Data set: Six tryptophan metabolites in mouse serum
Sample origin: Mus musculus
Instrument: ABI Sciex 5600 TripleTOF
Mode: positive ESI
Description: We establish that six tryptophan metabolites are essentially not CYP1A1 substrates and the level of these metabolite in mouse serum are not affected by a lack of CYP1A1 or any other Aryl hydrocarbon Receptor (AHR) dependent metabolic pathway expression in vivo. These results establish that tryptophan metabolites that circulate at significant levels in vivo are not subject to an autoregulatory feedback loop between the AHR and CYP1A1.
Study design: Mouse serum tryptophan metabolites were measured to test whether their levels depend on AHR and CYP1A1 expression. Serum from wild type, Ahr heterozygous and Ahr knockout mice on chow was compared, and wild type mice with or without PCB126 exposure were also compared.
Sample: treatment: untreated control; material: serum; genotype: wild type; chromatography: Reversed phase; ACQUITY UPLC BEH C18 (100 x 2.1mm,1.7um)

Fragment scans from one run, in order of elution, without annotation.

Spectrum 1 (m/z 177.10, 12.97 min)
77.0347 = 11.1
79.0526 = 11.3
91.0517 = 39.3
94.9019 = 40.2
115.0606 = 37.4
117.0743 = 15.4
117.9286 = 13.8
119.0831 = 15.6
121.1043 = 17.4
128.0674 = 17.9
129.0652 = 37.8
131.0864 = 14.5
135.9252 = 100.0
148.0939 = 15.4
149.0219 = 78.2
149.0897 = 11.6
149.1306 = 11.6
159.1191 = 16.0

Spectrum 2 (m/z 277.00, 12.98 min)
57.0714 = 16.4
91.0589 = 51.9
133.1078 = 25.1
149.0918 = 26.5
159.1106 = 41.1
171.1341 = 14.2
173.0506 = 42.9
231.0760 = 33.0
231.0942 = 82.6
235.1568 = 100.0
235.1805 = 50.0
259.1669 = 52.5

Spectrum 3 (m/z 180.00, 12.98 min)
53.9494 = 27.7
73.0266 = 96.7
94.9814 = 18.4
95.0468 = 36.8
108.0758 = 39.2
109.0671 = 39.4
122.1083 = 41.7
138.9623 = 100.0
162.0134 = 72.0

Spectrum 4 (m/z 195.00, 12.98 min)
55.0183 = 14.3
67.0569 = 19.7
77.0419 = 56.9
79.0532 = 34.2
91.0554 = 50.4
93.0738 = 13.9
95.0484 = 90.4
98.9790 = 14.3
107.0870 = 49.7
117.0670 = 39.0
121.0296 = 55.5
121.1003 = 31.7
125.0014 = 21.5
149.0589 = 41.1
149.1308 = 95.1
167.0696 = 100.0
177.1214 = 44.8
177.1607 = 12.8

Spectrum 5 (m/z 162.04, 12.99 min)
57.9346 = 7.6
70.0643 = 8.9
73.0283 = 100.0
99.9687 = 1.3
102.9329 = 8.1
116.0685 = 44.7
143.9535 = 4.8
143.9797 = 6.3
146.0867 = 4.8
146.0953 = 6.4

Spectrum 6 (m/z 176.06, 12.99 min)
92.9040 = 36.9
134.9254 = 100.0
160.1191 = 96.8
161.0994 = 97.1
161.1245 = 48.6

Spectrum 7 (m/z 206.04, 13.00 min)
206.1536 = 100.0

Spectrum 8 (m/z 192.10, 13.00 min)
100.9357 = 44.1
116.0531 = 23.6
130.0687 = 100.0
146.1030 = 53.0
174.1311 = 28.9

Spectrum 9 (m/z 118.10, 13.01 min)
55.9348 = 22.2
56.0498 = 1.5
57.9347 = 11.6
58.0650 = 100.0
59.0732 = 44.7
59.9289 = 18.1
61.9236 = 9.9
71.9290 = 10.6
72.9366 = 43.2
76.9311 = 27.0
89.9364 = 11.6

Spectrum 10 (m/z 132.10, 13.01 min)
55.9335 = 12.5
61.9281 = 3.3
62.9276 = 100.0
72.9416 = 14.3
73.9350 = 14.4
89.9357 = 23.9
90.9022 = 60.6
103.9443 = 21.4
103.9594 = 4.3

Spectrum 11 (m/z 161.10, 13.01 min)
55.9336 = 7.2
57.9342 = 29.4
77.0397 = 42.3
84.9567 = 17.8
91.0562 = 36.8
105.0714 = 59.3
114.9518 = 31.0
115.0529 = 15.5
117.0734 = 20.9
119.0878 = 100.0
128.0670 = 32.7
133.0634 = 56.8

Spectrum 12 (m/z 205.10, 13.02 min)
55.0551 = 35.0
91.0576 = 45.0
117.9539 = 12.8
119.0826 = 25.7
123.0828 = 39.9
128.0658 = 100.0
131.0848 = 74.2
135.0766 = 13.7
145.1015 = 56.8
146.0637 = 71.2
147.0428 = 57.2
147.1190 = 14.3
149.0221 = 14.4

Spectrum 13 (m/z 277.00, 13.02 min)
56.9657 = 29.9
57.0363 = 20.0
95.0819 = 12.9
111.8770 = 55.9
112.9973 = 42.1
135.9294 = 15.4
147.1204 = 24.0
163.1176 = 33.7
229.0763 = 100.0
233.0779 = 40.3
235.1740 = 60.7
235.8509 = 81.2

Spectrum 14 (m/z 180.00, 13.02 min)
55.0535 = 23.8
73.0254 = 54.8
108.0792 = 100.0
139.0208 = 12.6

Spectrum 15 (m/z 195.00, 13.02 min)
55.0608 = 17.7
65.0371 = 18.1
77.0392 = 34.4
79.0543 = 25.2
89.0630 = 21.1
91.0550 = 26.1
95.0498 = 32.3
115.0562 = 19.2
121.0292 = 24.6
133.0850 = 13.8
135.1133 = 53.8
149.0540 = 14.6
149.1298 = 49.2
163.0779 = 15.3
165.0668 = 26.9
167.0691 = 100.0
177.1304 = 19.9
177.1588 = 15.9

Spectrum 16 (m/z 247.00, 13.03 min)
107.0854 = 22.3
115.0730 = 61.7
124.0817 = 100.0
125.0969 = 8.0
133.1046 = 16.6
148.0879 = 26.2
149.0976 = 13.2
165.0958 = 36.9
187.1576 = 19.7
201.0957 = 45.8
229.1421 = 43.5

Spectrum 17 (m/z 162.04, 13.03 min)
57.9347 = 1.4
58.9426 = 1.4
70.0657 = 26.4
72.0479 = 22.5
73.0277 = 100.0
88.0738 = 13.9
98.9590 = 5.5
99.9702 = 1.8
102.9444 = 1.9
106.0757 = 5.7
116.0713 = 54.7
144.0752 = 11.1
146.0942 = 6.7

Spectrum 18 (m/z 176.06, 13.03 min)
134.9242 = 100.0

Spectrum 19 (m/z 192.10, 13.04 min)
105.0713 = 100.0
192.0997 = 18.0

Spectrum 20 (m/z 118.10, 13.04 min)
55.9325 = 12.4
58.0647 = 100.0
59.0734 = 17.5
59.9297 = 17.6
61.9274 = 4.1
71.9278 = 14.0
72.9375 = 32.9
76.9324 = 13.2
89.9375 = 17.1

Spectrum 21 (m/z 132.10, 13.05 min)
57.9353 = 4.5
61.9284 = 3.5
62.9285 = 100.0
71.9271 = 2.5
72.9271 = 5.0
72.9386 = 7.5
73.9341 = 2.5
86.0577 = 2.7
90.9026 = 72.5
103.9529 = 39.0

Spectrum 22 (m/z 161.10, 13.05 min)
56.9639 = 14.0
74.9388 = 8.0
77.0405 = 33.4
84.9561 = 68.4
91.0530 = 70.7
105.0626 = 57.0
115.0071 = 19.9
131.0866 = 21.2
133.0636 = 32.1
133.1022 = 32.1
146.0877 = 56.0
161.1030 = 100.0

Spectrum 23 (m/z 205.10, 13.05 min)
56.9601 = 8.0
65.0398 = 25.6
77.0379 = 27.8
83.0486 = 38.5
90.0569 = 20.1
93.0705 = 81.6
105.0655 = 21.7
123.0787 = 83.3
123.0864 = 35.2
128.0563 = 23.9
145.1024 = 38.2
149.0252 = 83.9
159.1188 = 100.0
177.1656 = 14.1

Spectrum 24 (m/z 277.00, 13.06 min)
81.0743 = 18.2
95.0483 = 19.7
121.0982 = 100.0
147.1115 = 12.2
147.1209 = 36.7
149.1360 = 12.3
171.1085 = 13.2
171.1417 = 13.2
209.1163 = 29.2
217.8635 = 44.7
231.0827 = 15.3
231.0956 = 61.4
231.1353 = 15.3
235.1678 = 46.5
241.1537 = 15.7
259.1525 = 32.5
259.1699 = 65.8

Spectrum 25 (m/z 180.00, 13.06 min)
73.0254 = 21.9
94.9795 = 100.0
133.0607 = 59.2
138.9686 = 60.5

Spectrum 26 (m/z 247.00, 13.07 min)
59.0532 = 7.3
91.0522 = 18.0
119.0827 = 20.6
121.0967 = 20.8
124.0850 = 94.6
133.0982 = 21.8
145.1033 = 56.8
159.1064 = 47.6
189.0560 = 38.9
189.1238 = 77.9
201.0943 = 40.2
203.1357 = 40.4
229.0446 = 28.6
229.0894 = 28.6
229.1215 = 28.6
229.1482 = 100.0
229.1635 = 78.6
230.0818 = 57.3

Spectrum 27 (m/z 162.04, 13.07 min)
57.9316 = 3.3
58.9437 = 1.1
70.0655 = 15.5
72.0469 = 3.6
73.0278 = 100.0
99.9674 = 4.2
116.0712 = 62.1
131.0769 = 3.2
144.0689 = 10.1
146.0903 = 1.7

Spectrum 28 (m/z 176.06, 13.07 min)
70.0647 = 15.0
92.9042 = 45.9
93.9061 = 17.3
133.9340 = 100.0
134.9279 = 55.4
160.1059 = 7.5

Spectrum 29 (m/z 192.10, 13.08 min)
68.9766 = 100.0
73.0301 = 38.6

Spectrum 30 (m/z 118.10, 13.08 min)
55.9335 = 11.9
57.9343 = 10.6
58.0651 = 100.0
59.0726 = 29.3
59.0825 = 4.6
59.9281 = 32.2
61.9273 = 8.0
71.9270 = 19.4
72.9361 = 43.3
76.9287 = 14.0
76.9351 = 10.5
89.9372 = 18.9

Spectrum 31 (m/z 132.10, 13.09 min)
55.9352 = 8.6
56.9352 = 4.3
56.9426 = 8.7
61.9270 = 6.8
62.9282 = 100.0
72.9380 = 9.8
73.0321 = 4.9
88.9360 = 8.1
90.9025 = 20.8
90.9365 = 5.5
103.9551 = 33.0

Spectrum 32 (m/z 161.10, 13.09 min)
57.9349 = 32.1
73.9360 = 11.8
74.9317 = 8.9
77.0367 = 18.0
84.9587 = 18.9
91.0570 = 6.5
105.0645 = 28.1
117.0682 = 7.4
121.1006 = 22.6
131.0842 = 23.5
133.0635 = 59.3
145.0710 = 33.0
146.0806 = 33.1
161.0999 = 100.0

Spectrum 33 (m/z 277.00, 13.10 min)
55.0546 = 34.5
57.9370 = 11.8
79.0555 = 41.4
87.0459 = 29.0
91.0532 = 59.2
95.0869 = 30.3
111.8704 = 16.4
119.0558 = 16.9
137.0880 = 72.7
193.1546 = 86.3
201.8727 = 44.1
213.1557 = 68.0
219.1415 = 91.9
259.1888 = 100.0
259.2206 = 100.0

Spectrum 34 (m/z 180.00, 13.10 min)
67.0039 = 63.0
108.0789 = 100.0

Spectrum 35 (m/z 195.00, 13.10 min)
67.0533 = 33.8
77.0400 = 77.5
79.0531 = 47.3
81.0691 = 24.1
91.0567 = 22.5
93.0709 = 46.2
95.0477 = 95.5
95.0833 = 33.8
121.0268 = 54.7
121.0612 = 38.1
121.0993 = 27.7
123.1143 = 29.7
136.0530 = 38.6
149.1084 = 23.1
149.1306 = 66.2
163.0727 = 30.2
167.0704 = 76.1
177.1280 = 100.0

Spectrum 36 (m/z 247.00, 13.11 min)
81.0687 = 9.1
91.0597 = 58.0
119.0835 = 55.3
124.0900 = 50.8
173.0926 = 66.6
173.1298 = 100.0
179.0730 = 54.2
185.0945 = 41.4
201.1263 = 43.1
201.1622 = 88.4
203.1089 = 43.3
229.1075 = 46.0
229.1246 = 46.0
229.1716 = 46.0

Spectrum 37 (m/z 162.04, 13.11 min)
57.9343 = 2.4
70.0600 = 9.1
70.0676 = 8.5
72.0436 = 2.0
73.0282 = 100.0
76.9549 = 1.4
88.0735 = 5.8
98.9588 = 6.2
102.9416 = 1.6
116.0690 = 43.4
146.0980 = 11.2

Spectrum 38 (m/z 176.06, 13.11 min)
92.9048 = 66.3
93.9009 = 100.0

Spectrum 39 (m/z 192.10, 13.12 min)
91.0561 = 100.0

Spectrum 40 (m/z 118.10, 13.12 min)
55.9345 = 15.4
58.0650 = 100.0
59.0719 = 23.8
59.9303 = 16.9
61.9275 = 14.0
71.9284 = 6.4
72.9344 = 23.8
76.9324 = 23.6
89.9385 = 2.4

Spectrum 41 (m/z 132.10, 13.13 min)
55.9305 = 3.0
61.9281 = 29.9
62.9271 = 100.0
72.9359 = 50.3
73.9365 = 10.3
90.9033 = 57.9
102.9588 = 4.1
103.9567 = 57.0

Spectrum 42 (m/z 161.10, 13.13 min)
57.9370 = 4.4
84.9568 = 10.6
91.0530 = 16.4
105.0706 = 41.1
115.0518 = 18.4
119.0835 = 37.5
133.0722 = 13.2
133.0954 = 40.3
146.0820 = 65.8
161.0966 = 100.0

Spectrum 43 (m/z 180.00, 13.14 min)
91.0509 = 82.4
134.0591 = 100.0

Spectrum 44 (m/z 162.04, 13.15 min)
57.9391 = 4.8
70.0670 = 8.8
72.0459 = 2.7
73.0286 = 100.0
102.9380 = 4.2
116.0737 = 74.0
133.0628 = 3.6
144.0721 = 7.5

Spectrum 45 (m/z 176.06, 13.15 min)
57.9391 = 26.3
92.0605 = 33.2
92.9021 = 100.0
160.1156 = 87.5

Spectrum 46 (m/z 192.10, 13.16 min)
73.0297 = 64.7
132.9012 = 87.4
174.0930 = 100.0

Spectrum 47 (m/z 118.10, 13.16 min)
55.9338 = 2.3
58.0648 = 100.0
58.9459 = 1.6
59.0703 = 12.0
59.9302 = 20.3
61.9254 = 1.6
61.9318 = 8.2
72.9376 = 42.4
76.9320 = 28.5
89.9362 = 8.9

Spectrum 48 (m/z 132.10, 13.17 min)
55.9340 = 36.9
61.9269 = 13.8
62.9285 = 100.0
71.9301 = 14.6
72.9300 = 29.3
73.9335 = 7.4
89.9351 = 16.3
90.9034 = 45.0
102.9537 = 8.7
103.9609 = 41.5

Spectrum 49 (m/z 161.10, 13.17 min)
65.0359 = 19.4
73.9283 = 18.6
77.0373 = 16.9
91.0519 = 18.4
119.0864 = 21.3
131.0828 = 8.3
133.0566 = 16.7
133.0647 = 22.2
133.0976 = 8.3
146.0785 = 55.3
146.0868 = 11.7
161.0996 = 100.0

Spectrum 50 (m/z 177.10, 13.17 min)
57.9318 = 16.8
59.9313 = 7.6
65.0413 = 11.9
79.0505 = 34.9
91.0519 = 28.1
94.8997 = 100.0
100.9527 = 9.8
117.0727 = 15.9
117.9349 = 10.6
119.0831 = 21.4
121.1031 = 76.6
135.1185 = 22.8
135.9293 = 95.1
149.0223 = 88.2
149.0919 = 12.0
149.1316 = 23.9
161.1200 = 18.7
177.0964 = 26.1

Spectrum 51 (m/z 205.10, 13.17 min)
67.0536 = 16.8
69.0681 = 34.0
77.0373 = 36.0
91.0576 = 19.5
95.0891 = 15.0
115.0483 = 32.9
119.0850 = 61.4
123.0791 = 90.9
128.0651 = 11.6
142.0731 = 36.6
143.0180 = 49.0
144.0891 = 36.9
149.0325 = 100.0
163.1366 = 39.2
163.9597 = 39.3
177.1232 = 54.5
187.1190 = 28.0
205.1026 = 44.0

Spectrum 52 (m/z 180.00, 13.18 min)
67.0565 = 23.2
108.0752 = 88.5
138.1021 = 100.0

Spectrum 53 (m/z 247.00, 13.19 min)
57.0689 = 25.0
91.0489 = 10.5
93.0721 = 63.7
109.0996 = 46.0
119.0838 = 48.1
121.0978 = 36.3
124.0834 = 49.0
124.0889 = 50.3
131.0849 = 25.2
135.0849 = 12.8
145.0995 = 79.5
163.1097 = 84.3
187.1161 = 45.2
227.0810 = 82.9
229.1734 = 100.0

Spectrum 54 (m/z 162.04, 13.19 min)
57.9333 = 10.7
58.9420 = 6.1
70.0672 = 13.4
72.0421 = 13.6
73.0279 = 100.0
82.0112 = 3.6
99.9699 = 8.0
116.0701 = 50.0
127.9781 = 9.1
131.0696 = 6.9
146.0928 = 4.8

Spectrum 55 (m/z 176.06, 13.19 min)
69.0681 = 21.9
92.9014 = 50.8
120.0852 = 14.4
134.0974 = 45.8
134.8971 = 61.2
147.0909 = 32.0
160.1149 = 100.0
161.0968 = 16.7

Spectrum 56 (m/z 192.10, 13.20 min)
73.0266 = 10.3
105.9543 = 24.8
192.0977 = 100.0

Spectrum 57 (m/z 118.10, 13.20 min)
55.9307 = 3.7
56.9383 = 2.5
57.9355 = 4.4
58.0644 = 100.0
59.0711 = 19.5
59.9302 = 24.9
61.9273 = 11.8
71.9283 = 4.3
71.9367 = 1.4
72.9356 = 15.0
76.9308 = 15.4
76.9435 = 2.2

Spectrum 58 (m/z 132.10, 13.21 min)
61.9272 = 20.9
62.9287 = 100.0
71.9273 = 9.5
72.9341 = 14.9
73.9359 = 8.6
90.9044 = 26.4
103.9631 = 20.3
116.0539 = 5.4

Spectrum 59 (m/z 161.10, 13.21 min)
51.0185 = 18.8
84.9567 = 16.1
91.0617 = 16.7
105.0701 = 94.2
119.0850 = 28.7
131.0865 = 75.1
133.0688 = 50.5
133.1039 = 80.8
145.0692 = 21.1
146.0762 = 42.3
146.0855 = 10.6
161.1008 = 100.0

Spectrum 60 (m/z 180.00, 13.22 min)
73.0260 = 10.8
92.0550 = 6.0
97.9398 = 6.2
138.0963 = 100.0
162.1295 = 16.1

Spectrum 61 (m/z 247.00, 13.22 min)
57.0699 = 10.7
97.0680 = 55.7
100.9549 = 14.2
123.0774 = 62.7
124.0800 = 15.8
124.0889 = 64.6
131.0829 = 48.6
135.1201 = 65.7
149.1351 = 34.5
159.1063 = 35.7
165.1140 = 72.7
177.8539 = 18.9
218.8782 = 41.9
229.1163 = 96.4
229.1544 = 21.4
246.9977 = 100.0

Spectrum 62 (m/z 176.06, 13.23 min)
93.9061 = 38.3
160.1121 = 100.0

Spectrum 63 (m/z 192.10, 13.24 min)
74.0355 = 100.0

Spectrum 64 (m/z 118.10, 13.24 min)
55.9341 = 5.7
56.0493 = 2.9
57.8885 = 8.7
57.9380 = 4.4
58.0647 = 100.0
59.0746 = 37.2
59.9300 = 35.1
61.9284 = 25.3
71.9306 = 11.3
72.9374 = 29.6
76.9330 = 28.6
89.9386 = 7.2

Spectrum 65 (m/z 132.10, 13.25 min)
55.9315 = 3.4
61.9272 = 23.2
62.9282 = 100.0
63.9262 = 18.0
90.9046 = 100.0
102.9550 = 32.0
103.9501 = 27.5

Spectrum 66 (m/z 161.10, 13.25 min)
78.0453 = 14.5
84.9592 = 80.8
91.0576 = 93.8
114.9586 = 17.6
115.0534 = 52.7
117.0712 = 26.6
119.0787 = 17.9
119.0880 = 76.0
133.0701 = 28.3
133.0965 = 18.9
145.0744 = 19.7
146.0838 = 100.0

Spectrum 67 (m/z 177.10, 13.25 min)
65.0398 = 12.9
77.0385 = 37.4
82.9849 = 14.5
89.0431 = 10.0
91.0522 = 35.5
94.8985 = 100.0
96.9554 = 20.9
100.9538 = 13.4
107.0840 = 16.5
116.0638 = 17.2
119.0847 = 23.2
121.0943 = 17.6
130.0792 = 18.2
135.9243 = 94.6
144.0958 = 19.2
149.0200 = 97.4
149.0309 = 45.5
149.0946 = 19.5

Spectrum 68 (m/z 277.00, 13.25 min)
79.0555 = 59.3
94.8950 = 32.5
107.0870 = 11.5
147.1195 = 53.9
165.0669 = 100.0
171.1168 = 29.1
175.1115 = 29.4
195.1311 = 62.1
199.0278 = 47.1
223.1738 = 66.5
231.0912 = 33.8
235.1829 = 17.1
235.8598 = 34.2
236.1482 = 34.2

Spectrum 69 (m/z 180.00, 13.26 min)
53.9471 = 35.0
93.9711 = 61.6
95.0841 = 62.0
110.1023 = 100.0
138.0988 = 37.3
138.1361 = 74.7

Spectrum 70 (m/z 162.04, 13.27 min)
58.9458 = 1.9
70.0657 = 8.2
73.0282 = 100.0
98.9609 = 4.9
99.9684 = 6.6
116.0681 = 75.1
126.9630 = 3.7
131.0710 = 22.5
133.0648 = 5.7
146.0952 = 15.8
147.1055 = 2.0

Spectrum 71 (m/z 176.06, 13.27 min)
131.0729 = 22.6
134.1016 = 15.3
134.9267 = 53.6
148.1155 = 24.0
160.1076 = 100.0
161.1224 = 25.1

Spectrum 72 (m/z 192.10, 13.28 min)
64.9268 = 84.4
91.0591 = 100.0
92.0538 = 75.4
101.0614 = 79.0

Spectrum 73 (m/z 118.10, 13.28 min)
55.9336 = 6.3
57.9362 = 2.4
58.0655 = 100.0
58.9411 = 3.2
59.0724 = 39.5
59.9307 = 28.4
61.9265 = 11.7
67.9362 = 6.9
71.9264 = 10.7
72.9356 = 39.9
76.9321 = 41.6
89.9024 = 2.0
89.9397 = 8.0
99.9477 = 6.3

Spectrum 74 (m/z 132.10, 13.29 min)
55.9340 = 4.5
61.9257 = 47.0
62.9294 = 100.0
72.9309 = 13.8
90.9000 = 52.7
90.9379 = 15.5
103.9539 = 29.3
103.9653 = 12.4
